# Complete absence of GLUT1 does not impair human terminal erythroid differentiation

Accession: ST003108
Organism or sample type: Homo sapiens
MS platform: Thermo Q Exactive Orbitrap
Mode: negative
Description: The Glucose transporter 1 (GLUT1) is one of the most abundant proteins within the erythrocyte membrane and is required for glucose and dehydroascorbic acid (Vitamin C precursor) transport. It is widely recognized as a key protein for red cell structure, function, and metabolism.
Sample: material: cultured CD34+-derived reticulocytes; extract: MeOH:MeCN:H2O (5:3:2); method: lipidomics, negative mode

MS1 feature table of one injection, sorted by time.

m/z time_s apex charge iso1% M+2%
687.5793 226 2.0e4 - - -
225.1132 226 2.0e4 - - -
283.2287 226 1.9e4 - - -
343.1404 226 1.8e4 - - -
167.0706 226 1.5e4 - - -
1158.1709 226 1.7e4 - - -
641.5731 227 1.2e5 - - -
705.5729 227 6.2e4 - - -
401.2186 227 2.1e4 - - -
643.5771 227 2.0e4 - - -
198.0767 227 1.8e4 - - -
848.6681 227 1.6e4 - - -
313.1299 227 1.9e4 - - -
150.8886 227 1.6e4 - - -
225.1858 227 1.6e4 - - -
678.5534 228 7.0e4 - - -
679.5482 228 6.7e4 - - -
761.3910 228 2.2e4 - - -
507.5152 228 2.2e4 - - -
620.6439 228 2.0e4 - - -
127.0501 228 1.9e4 - - -
197.1542 228 1.7e4 - - -
139.0866 228 1.6e4 - - -
297.1346 228 1.6e4 - - -
704.5696 229 1.2e5 - - -
703.5986 229 9.2e4 - - -
761.5584 229 6.7e4 1 53 -
285.1709 229 1.5e4 - - -
299.2231 229 1.4e4 - - -
226.9943 229 1.8e4 - - -
281.1248 229 1.6e4 - - -
178.9776 229 1.4e4 - - -
183.0364 229 1.3e5 - - -
619.6405 229 4.1e4 - - -
843.8548 229 3.7e4 1 65 -
242.1761 229 3.1e4 - - -
341.2698 229 1.6e4 - - -
677.5506 230 1.4e5 - - -
642.5758 230 6.3e4 - - -
633.6562 230 4.2e4 1 49 -
704.5987 230 2.8e4 - - -
403.0005 230 2.0e4 - - -
283.2285 230 2.0e4 - - -
269.1397 230 1.7e4 - - -
162.9390 230 3.1e4 - - -
255.1602 230 1.7e4 - - -
413.2184 230 1.6e4 - - -
214.9238 230 1.5e4 - - -
401.1824 230 1.5e4 - - -
246.8954 231 1.7e4 - - -
225.1493 231 1.6e4 - - -
534.1344 231 1.5e4 - - -
661.6877 232 3.4e4 - - -
1157.1704 232 1.9e4 - - -
159.0766 232 1.8e4 - - -
195.1385 232 1.7e4 - - -
141.0910 232 1.6e4 - - -
347.0354 232 1.5e4 - - -
398.1161 232 2.0e4 - - -
167.0705 232 1.8e4 - - -
311.1503 232 1.6e4 - - -
675.7028 233 3.0e4 - - -
885.9018 233 2.9e4 1 79 -
266.1518 233 1.9e4 - - -
207.0697 233 1.5e4 - - -
373.0939 234 3.1e4 - - -
297.2800 234 2.3e4 - - -
371.0662 234 2.1e4 - - -
171.8844 234 1.7e4 - - -
561.1537 234 1.7e4 - - -
236.9915 234 1.5e4 - - -
304.0862 234 4.9e4 - - -
275.1504 234 2.3e4 - - -
362.0450 234 2.3e4 - - -
188.8832 234 1.6e4 - - -
691.5660 235 2.5e4 - - -
343.1773 235 2.0e4 - - -
481.3026 235 1.7e4 - - -
186.1129 235 2.2e4 - - -
188.1286 235 1.7e4 - - -
787.6743 236 2.7e4 - - -
519.2970 236 4.2e4 - - -
773.6346 236 3.3e4 - - -
717.7499 236 3.1e4 - - -
927.9491 236 2.3e4 - - -
465.1266 236 2.2e4 - - -
467.1238 236 2.1e4 - - -
362.2866 236 1.9e4 - - -
373.3147 236 1.8e4 - - -
270.2158 236 1.7e4 - - -
213.9635 236 1.4e4 - - -
371.0970 237 4.5e4 - - -
156.0657 237 1.5e4 - - -
445.2087 237 1.4e4 - - -
468.2897 237 1.4e4 - - -
703.7347 237 3.0e4 - - -
387.1668 237 1.7e4 - - -
785.6711 238 8.6e4 1 62 -
774.6374 238 2.0e4 - - -
375.2019 238 1.4e4 - - -
277.0670 238 1.3e5 - - -
297.1533 238 6.5e4 - - -
220.1466 238 1.9e4 - - -
848.6670 238 1.8e4 - - -
126.0549 238 2.0e4 - - -
969.9967 238 1.8e4 - - -
291.1606 239 1.8e4 - - -
265.1482 239 1.2e5 - - -
181.0533 239 4.3e4 - - -
389.1824 239 2.7e4 - - -
376.1853 239 2.1e4 - - -
347.0354 239 1.9e4 - - -
197.1542 239 1.9e4 - - -
425.3642 239 1.8e4 - - -
204.9241 239 1.7e4 - - -
193.0863 239 1.6e4 - - -
258.9008 239 1.5e4 - - -
289.9921 239 1.3e4 - - -
279.0641 240 4.8e4 - - -
745.7817 240 2.1e4 - - -
968.1956 240 1.8e4 - - -
259.0824 240 1.8e4 - - -
1160.1689 240 1.7e4 - - -
154.0500 240 1.6e4 - - -
333.1560 240 1.5e4 - - -
271.9412 240 1.5e4 - - -
343.1917 241 2.5e4 - - -
445.2424 241 2.4e4 - - -
225.1858 241 1.6e4 - - -
195.1134 241 1.6e4 - - -
269.1033 241 1.6e4 - - -
267.0658 241 5.1e4 - - -
759.7964 241 1.9e4 - - -
169.8305 241 1.5e4 - - -
299.2231 241 1.5e4 - - -
289.0313 242 2.0e4 - - -
271.1555 242 2.0e4 - - -
138.0550 242 1.9e4 - - -
475.3823 242 1.8e4 - - -
299.1140 242 1.8e4 - - -
311.1505 242 1.6e4 - - -
179.0739 242 2.0e4 - - -
859.7080 243 2.9e4 - - -
283.1555 243 2.3e4 - - -
255.1603 243 2.1e4 - - -
155.0816 243 1.4e4 - - -
165.0582 243 3.2e4 - - -
503.2012 243 2.8e4 - - -
343.1773 243 2.2e4 - - -
172.1416 243 2.1e4 - - -
298.2471 243 1.9e4 - - -
375.1666 243 1.8e4 - - -
473.2394 243 1.6e4 - - -
787.8284 244 1.8e4 - - -
440.1049 244 2.4e4 - - -
490.2534 244 2.1e4 - - -
299.0443 244 1.9e4 - - -
413.0859 244 1.6e4 - - -
1159.1702 245 2.5e4 - - -
341.1611 245 1.6e4 - - -
383.2806 245 1.6e4 - - -
519.3907 245 1.6e4 - - -
860.7108 245 1.9e4 - - -
695.3000 245 1.7e4 - - -
502.2091 245 2.8e4 - - -
348.0721 245 1.7e4 - - -
407.2658 246 5.0e4 - - -
423.3849 246 1.8e4 - - -
381.3742 247 1.7e4 - - -
355.2859 247 1.7e4 - - -
205.0902 247 2.8e4 - - -
369.1924 247 1.5e4 - - -
167.0705 247 1.5e4 - - -
467.2869 248 5.6e4 - - -
594.1236 248 1.8e4 - - -
341.2699 248 1.6e4 - - -
215.9015 248 1.6e4 - - -
270.2158 248 1.5e4 - - -
569.3299 248 1.7e4 - - -
455.2029 248 3.1e4 - - -
381.3379 248 2.5e4 - - -
459.2244 248 1.5e4 - - -
146.8657 249 2.7e4 - - -
225.1858 249 1.7e4 - - -
198.0767 249 1.6e4 - - -
180.1023 249 1.6e4 - - -
249.8168 249 1.4e4 - - -
288.0309 249 1.5e5 - - -
153.8676 249 8.4e4 - - -
209.0852 249 3.6e4 - - -
438.1079 249 2.3e4 - - -
151.0867 249 2.1e4 - - -
209.1291 249 1.9e4 - - -
1157.1703 249 1.9e4 - - -
366.1661 249 1.7e4 - - -
489.2499 250 5.8e4 - - -
285.0982 250 1.9e4 - - -
161.0994 250 1.8e4 - - -
227.9729 250 1.7e4 - - -
810.5307 250 1.5e4 - - -
317.0588 250 2.0e4 - - -
194.8529 250 2.0e4 - - -
423.3849 250 1.7e4 - - -
299.2231 250 1.6e4 - - -
128.9980 251 3.2e4 - - -
534.3547 251 2.5e4 - - -
587.3405 251 2.3e4 - - -
339.2002 251 8.7e4 - - -
144.0655 251 4.6e4 - - -
221.0814 251 4.1e4 - - -
150.8886 251 2.3e4 - - -
168.0658 251 1.9e4 - - -
239.0775 252 1.1e5 - - -
365.2652 252 8.1e4 - - -
414.1587 252 3.6e4 - - -
417.2133 252 2.6e4 - - -
231.1753 252 2.1e4 - - -
761.3912 252 1.7e4 - - -
227.9896 252 1.6e4 - - -
443.2425 252 4.4e4 - - -
179.0739 252 2.3e4 - - -
341.1968 252 2.1e4 - - -
319.0560 252 3.0e4 - - -
490.2535 252 2.1e4 - - -
876.1462 252 2.0e4 - - -
283.1665 252 1.9e4 - - -
164.0820 252 1.4e4 - - -
127.0501 253 1.9e4 - - -
478.2164 253 1.8e4 - - -
615.2981 253 1.7e4 - - -
131.0702 253 1.6e4 - - -
701.3339 253 3.0e4 - - -
330.2920 253 2.5e4 - - -
445.2090 253 1.4e4 - - -
155.8647 254 5.7e4 - - -
127.8724 254 2.2e4 - - -
254.0421 254 1.9e4 - - -
135.8937 254 2.6e4 - - -
695.3002 254 1.9e4 - - -
423.3848 254 1.6e4 - - -
167.0705 254 1.5e4 - - -
283.1919 254 2.8e4 - - -
366.2684 254 1.8e4 - - -
353.1996 254 1.4e4 - - -
297.1346 255 1.9e4 - - -
347.1715 255 1.8e4 - - -
523.3787 255 1.8e4 - - -
691.5660 255 2.0e4 - - -
371.0661 255 1.9e4 - - -
209.9590 255 1.8e4 - - -
241.0563 255 1.7e4 - - -
245.9837 255 1.5e4 - - -
136.8905 256 8.2e4 - - -
453.2050 256 7.9e4 - - -
511.3587 256 7.7e4 1 36 -
367.2619 256 3.0e4 - - -
200.8584 256 2.6e4 - - -
519.3907 256 1.8e4 - - -
167.8335 256 1.4e5 - - -
171.8878 256 9.3e4 - - -
173.8849 256 6.4e4 - - -
145.8644 256 4.0e4 - - -
374.0544 256 3.3e4 - - -
301.1300 256 3.1e4 - - -
301.1661 256 2.5e4 - - -
373.3146 256 2.5e4 - - -
429.1245 256 2.3e4 - - -
355.1768 256 2.1e4 - - -
431.1931 256 1.8e4 - - -
170.9104 256 1.7e4 - - -
413.2183 256 1.7e4 - - -
461.3494 256 1.7e4 - - -
968.1946 256 1.7e4 - - -
317.1970 256 1.6e4 - - -
287.1865 256 1.5e4 - - -
166.8343 257 1.3e5 - - -
252.0450 257 9.2e4 - - -
227.1076 257 5.0e4 - - -
344.0778 257 4.7e4 - - -
227.0228 257 2.7e4 - - -
761.3909 257 2.1e4 - - -
385.1874 257 2.1e4 - - -
269.1033 257 1.8e4 - - -
369.1923 257 1.8e4 - - -
481.3026 257 1.8e4 - - -
417.3406 257 1.7e4 - - -
310.0037 257 2.2e4 - - -
366.1662 257 1.8e4 - - -
375.2019 257 1.8e4 - - -
141.0910 257 1.6e4 - - -
381.3743 257 1.6e4 - - -
204.9241 257 1.5e4 - - -
169.8305 257 1.4e4 - - -
340.2035 258 2.5e4 - - -
250.0479 258 1.4e5 - - -
156.0172 258 9.4e4 - - -
187.8841 258 4.9e4 - - -
315.1814 258 3.1e4 - - -
403.1979 258 2.4e4 - - -
281.1248 258 2.2e4 - - -
475.3823 258 2.2e4 - - -
534.1347 258 2.1e4 - - -
773.6347 258 1.8e4 - - -
294.7086 258 1.8e4 - - -
183.1383 258 1.7e4 - - -
168.8314 259 5.1e4 - - -
366.2211 259 2.6e4 - - -
225.1131 259 2.3e4 - - -
297.2800 259 2.2e4 - - -
195.8506 259 2.1e4 - - -
291.1605 259 1.8e4 - - -
241.9730 259 1.5e4 - - -
413.1551 259 1.4e5 - - -
173.0447 259 7.1e4 - - -
454.2082 259 2.8e4 - - -
130.9950 259 2.2e4 - - -
465.4316 259 1.7e4 - - -
391.3054 259 5.2e4 - - -
391.3165 259 4.3e4 - - -
158.0142 259 3.3e4 - - -
144.8686 259 2.8e4 - - -
255.0877 259 2.4e4 - - -
425.3643 259 1.8e4 - - -
561.1535 259 1.5e4 - - -
225.0255 260 9.1e4 - - -
510.3649 260 7.0e4 - - -
485.0036 260 3.2e4 - - -
551.0328 260 2.6e4 - - -
287.1503 260 2.5e4 - - -
470.2615 260 2.5e4 - - -
335.0261 260 2.5e4 - - -
649.0099 260 2.2e4 - - -
269.1761 260 2.2e4 - - -
270.2158 260 1.7e4 - - -
169.0498 260 1.7e4 - - -
439.3795 260 1.7e4 - - -
412.1617 260 1.0e5 - - -
206.9741 260 6.3e4 - - -
145.8643 260 4.1e4 - - -
153.0217 260 2.8e4 - - -
285.1346 260 2.7e4 - - -
473.2396 260 1.9e4 - - -
478.2164 260 1.9e4 - - -
225.1493 260 1.7e4 - - -
691.5200 260 1.7e4 - - -
249.8169 260 1.7e4 - - -
333.1558 260 1.6e4 - - -
241.1081 261 4.8e4 - - -
346.0750 261 4.5e4 - - -
425.1854 261 3.4e4 - - -
650.1400 261 2.8e4 - - -
253.1447 261 2.1e4 - - -
438.1078 261 1.9e4 - - -
245.9836 261 1.9e4 - - -
311.2231 261 1.6e4 - - -
227.9729 261 1.6e4 - - -
311.1503 261 1.5e4 - - -
139.0060 261 1.3e5 - - -
299.1866 261 3.0e4 - - -
287.1867 261 1.6e4 - - -
265.9472 262 5.5e4 - - -
273.0982 262 3.0e4 - - -
327.2545 262 2.3e4 - - -
259.0824 262 2.1e4 - - -
352.1237 262 1.8e4 - - -
490.2532 262 1.7e4 - - -
150.0009 262 1.6e4 - - -
399.2027 262 1.5e4 - - -
220.9203 262 1.5e4 - - -
315.1453 262 3.8e4 - - -
243.0873 262 2.6e4 - - -
341.1736 262 2.4e4 - - -
375.2940 262 1.8e4 - - -
371.0661 262 1.7e4 - - -
166.9928 262 7.6e4 - - -
299.1502 262 3.7e4 - - -
403.0004 262 3.2e4 - - -
371.2078 262 2.3e4 - - -
144.1100 262 1.9e4 - - -
325.3115 262 1.6e4 - - -
201.1491 262 1.5e4 - - -
207.0697 262 1.5e4 - - -
325.1664 263 1.6e4 - - -
501.2057 263 9.0e4 - - -
200.9042 263 6.3e4 - - -
429.2133 263 2.6e4 - - -
1158.1710 263 2.4e4 - - -
289.0320 263 1.9e4 - - -
425.3640 263 1.7e4 - - -
145.8644 264 3.9e4 - - -
357.1561 264 2.1e4 - - -
297.1346 264 2.0e4 - - -
433.2084 264 1.6e4 - - -
479.2557 264 2.3e4 - - -
255.1602 264 2.2e4 - - -
266.1516 264 1.7e4 - - -
381.3742 264 1.7e4 - - -
271.9411 264 2.1e4 - - -
289.9921 264 1.7e4 - - -
347.1715 264 1.6e4 - - -
